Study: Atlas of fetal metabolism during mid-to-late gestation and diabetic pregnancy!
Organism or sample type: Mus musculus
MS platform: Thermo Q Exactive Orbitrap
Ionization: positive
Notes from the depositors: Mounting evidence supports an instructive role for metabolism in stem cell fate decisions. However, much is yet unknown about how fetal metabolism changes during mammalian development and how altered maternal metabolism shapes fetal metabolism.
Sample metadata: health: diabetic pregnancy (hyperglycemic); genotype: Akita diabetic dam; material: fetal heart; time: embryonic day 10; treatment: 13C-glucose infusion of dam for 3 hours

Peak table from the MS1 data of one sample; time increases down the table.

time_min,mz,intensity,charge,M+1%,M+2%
22.85,332.280,3.0e4,-,-,-
22.85,374.904,2.9e4,-,-,-
22.85,418.894,2.6e4,-,-,-
22.85,213.095,2.6e4,-,-,-
22.85,378.901,2.5e4,-,-,-
22.85,406.223,2.4e4,-,-,-
22.85,234.186,2.0e4,-,-,-
22.85,423.250,1.9e4,-,-,-
22.85,394.354,1.7e4,-,-,-
22.85,212.034,1.7e4,-,-,-
22.85,299.259,1.5e4,-,-,-
22.85,294.207,1.4e4,-,-,-
22.85,310.202,1.4e4,-,-,-
22.85,350.327,1.3e4,-,-,-
22.85,327.228,1.3e4,-,-,-
22.85,331.003,1.3e4,-,-,-
22.85,162.113,1.2e4,-,-,-
22.85,249.186,1.2e4,-,-,-
22.85,296.052,1.1e4,-,-,-
22.85,364.342,1.1e4,-,-,-
22.85,212.079,1.0e4,-,-,-
22.85,285.218,9.8e3,-,-,-
22.85,126.053,9.5e3,-,-,-
22.85,408.369,9.0e3,-,-,-
22.85,252.049,7.9e3,-,-,-
22.85,287.222,7.5e3,-,-,-
22.85,149.060,7.4e3,-,-,-
22.85,116.108,6.9e3,-,-,-
22.85,218.937,6.8e3,-,-,-
22.90,228.196,1.0e5,1,14,-
22.90,272.259,5.0e4,-,-,-
22.90,212.013,4.9e4,-,-,-
22.90,209.069,4.8e4,-,-,-
22.90,262.238,4.2e4,-,-,-
22.90,222.149,4.1e4,-,-,-
22.90,244.228,3.3e4,-,-,-
22.90,258.207,2.5e4,-,-,-
22.90,216.196,2.4e4,-,-,-
22.90,315.254,2.4e4,-,-,-
22.90,230.212,2.4e4,-,-,-
22.90,166.087,2.4e4,-,-,-
22.90,212.106,2.3e4,-,-,-
22.90,267.207,2.0e4,-,-,-
22.90,452.882,1.9e4,-,-,-
22.90,246.197,1.8e4,-,-,-
22.90,268.191,1.8e4,-,-,-
22.90,316.285,1.8e4,-,-,-
22.90,353.267,1.8e4,-,-,-
22.90,316.189,1.7e4,-,-,-
22.90,161.097,1.7e4,-,-,-
22.90,313.191,1.5e4,-,-,-
22.90,373.946,1.4e4,-,-,-
22.90,546.000,1.4e4,-,-,-
22.90,376.343,1.4e4,-,-,-
22.90,286.275,1.3e4,-,-,-
22.90,240.196,1.3e4,-,-,-
22.90,257.223,1.3e4,-,-,-
22.90,299.306,1.3e4,-,-,-
22.90,174.149,1.2e4,-,-,-
22.90,255.232,1.2e4,-,-,-
22.90,328.203,1.2e4,-,-,-
22.90,150.027,1.1e4,-,-,-
22.90,265.192,1.1e4,-,-,-
22.90,212.116,1.1e4,-,-,-
22.90,348.311,1.1e4,-,-,-
22.90,283.264,1.1e4,-,-,-
22.90,239.129,1.0e4,-,-,-
22.90,270.243,1.0e4,-,-,-
22.90,283.202,1.0e4,-,-,-
22.90,223.170,1.0e4,-,-,-
22.90,209.165,1.0e4,-,-,-
22.90,260.222,9.8e3,-,-,-
22.90,346.332,9.8e3,-,-,-
22.90,251.176,9.8e3,-,-,-
22.90,212.112,8.8e3,-,-,-
22.90,256.984,8.5e3,-,-,-
22.90,268.104,7.6e3,-,-,-
22.90,340.042,7.1e3,-,-,-
22.95,237.197,1.7e5,1,16,-
22.95,250.181,9.3e4,1,18,-
22.95,238.181,8.0e4,-,-,-
22.95,158.154,7.8e4,-,-,-
22.95,117.070,6.5e4,-,-,-
22.95,224.201,6.5e4,-,-,-
22.95,228.233,6.1e4,-,-,-
22.95,172.170,5.1e4,-,-,-
22.95,200.201,4.8e4,-,-,-
22.95,210.186,4.3e4,-,-,-
22.95,220.170,4.1e4,-,-,-
22.95,225.197,3.9e4,-,-,-
22.95,330.170,3.7e4,-,-,-
22.95,212.128,3.6e4,-,-,-
22.95,214.181,3.5e4,-,-,-
22.95,212.106,3.5e4,-,-,-
22.95,200.165,3.4e4,-,-,-
22.95,405.200,3.4e4,-,-,-
22.95,186.186,2.7e4,-,-,-
22.95,375.938,2.4e4,-,-,-
22.95,300.290,2.3e4,-,-,-
22.95,297.160,2.1e4,-,-,-
22.95,144.139,1.9e4,-,-,-
22.95,212.054,1.8e4,-,-,-
22.95,381.298,1.8e4,-,-,-
22.95,242.248,1.7e4,-,-,-
22.95,313.984,1.7e4,-,-,-
22.95,370.983,1.6e4,-,-,-
22.95,156.139,1.6e4,-,-,-
22.95,318.939,1.6e4,-,-,-
22.95,330.218,1.6e4,-,-,-
22.95,353.208,1.6e4,-,-,-
22.95,198.186,1.5e4,-,-,-
22.95,269.186,1.5e4,-,-,-
22.95,211.170,1.4e4,-,-,-
22.95,212.075,1.3e4,-,-,-
22.95,163.076,1.2e4,-,-,-
22.95,311.945,1.1e4,-,-,-
22.95,335.158,1.1e4,-,-,-
22.95,230.118,1.0e4,-,-,-
22.95,236.165,1.0e4,-,-,-
22.95,208.170,9.6e3,-,-,-
22.95,221.018,9.4e3,-,-,-
22.95,193.170,9.0e3,-,-,-
22.95,280.984,8.9e3,-,-,-
22.95,115.124,7.9e3,-,-,-
22.95,270.280,7.5e3,-,-,-
22.95,278.903,7.2e3,-,-,-
22.95,140.959,6.1e3,-,-,-
23.01,249.197,1.6e5,1,14,-
23.01,256.264,8.7e4,1,17,-
23.01,236.074,5.8e4,-,-,-
23.01,223.181,4.0e4,-,-,-
23.01,212.062,3.7e4,-,-,-
23.01,222.186,3.2e4,-,-,-
23.01,151.087,3.0e4,-,-,-
23.01,400.888,2.9e4,-,-,-
23.01,214.217,2.4e4,-,-,-
23.01,180.102,2.4e4,-,-,-
23.01,616.178,2.3e4,1,44,-
23.01,433.358,2.2e4,-,-,-
23.01,338.342,1.9e4,-,-,-
23.01,212.140,1.8e4,-,-,-
23.01,264.208,1.7e4,-,-,-
23.01,219.048,1.6e4,-,-,-
23.01,177.128,1.6e4,-,-,-
23.01,261.160,1.6e4,-,-,-
23.01,122.082,1.5e4,-,-,-
23.01,263.212,1.3e4,-,-,-
23.01,194.155,1.2e4,-,-,-
23.01,680.482,1.2e4,-,-,-
23.01,241.086,1.2e4,-,-,-
23.01,154.123,1.1e4,-,-,-
23.01,113.108,1.1e4,-,-,-
23.01,226.123,1.0e4,-,-,-
23.01,247.181,1.0e4,-,-,-
23.01,179.118,9.5e3,-,-,-
23.01,170.154,8.4e3,-,-,-
23.01,399.891,8.1e3,-,-,-
23.07,220.134,5.8e4,-,-,-
23.07,169.134,3.5e4,-,-,-
23.07,236.201,2.4e4,-,-,-
23.07,245.202,2.1e4,-,-,-
23.07,139.123,1.8e4,-,-,-
23.07,222.197,1.4e4,-,-,-
23.07,122.097,1.3e4,-,-,-
23.07,162.092,1.2e4,-,-,-
23.07,111.092,7.7e3,-,-,-
23.07,250.192,7.4e3,-,-,-
23.12,274.274,1.4e5,1,16,-
23.12,202.123,5.0e4,-,-,-
23.12,188.958,2.8e4,-,-,-
23.12,190.958,2.6e4,-,-,-
23.12,181.170,2.3e4,-,-,-
23.12,195.186,2.2e4,-,-,-
23.12,158.097,2.0e4,-,-,-
23.12,226.160,1.2e4,-,-,-
23.12,313.322,7.4e3,-,-,-
23.12,147.113,6.1e3,-,-,-
23.18,246.243,2.0e5,1,14,-
23.18,218.212,7.5e4,1,13,-
23.18,144.081,1.0e4,-,-,-
23.18,219.150,9.3e3,-,-,-
23.18,195.114,6.6e3,-,-,-
23.18,474.894,5.9e3,-,-,-
23.18,321.914,4.9e3,-,-,-
23.24,122.061,7.4e4,-,-,-
23.24,184.170,1.6e4,-,-,-
23.24,234.091,4.8e3,-,-,-
23.30,138.067,2.1e4,-,-,-
23.30,614.573,7.3e3,-,-,-
23.30,147.056,5.1e3,-,-,-
23.30,266.915,4.5e3,-,-,-
23.42,212.072,8.4e3,-,-,-
23.42,136.112,5.8e3,-,-,-
23.42,469.939,4.0e3,-,-,-
23.48,642.604,4.1e3,-,-,-
23.54,270.316,7.2e3,-,-,-
23.54,151.033,6.0e3,-,-,-
23.54,298.347,6.0e3,-,-,-
23.54,117.139,5.2e3,-,-,-
23.60,444.895,4.5e3,-,-,-
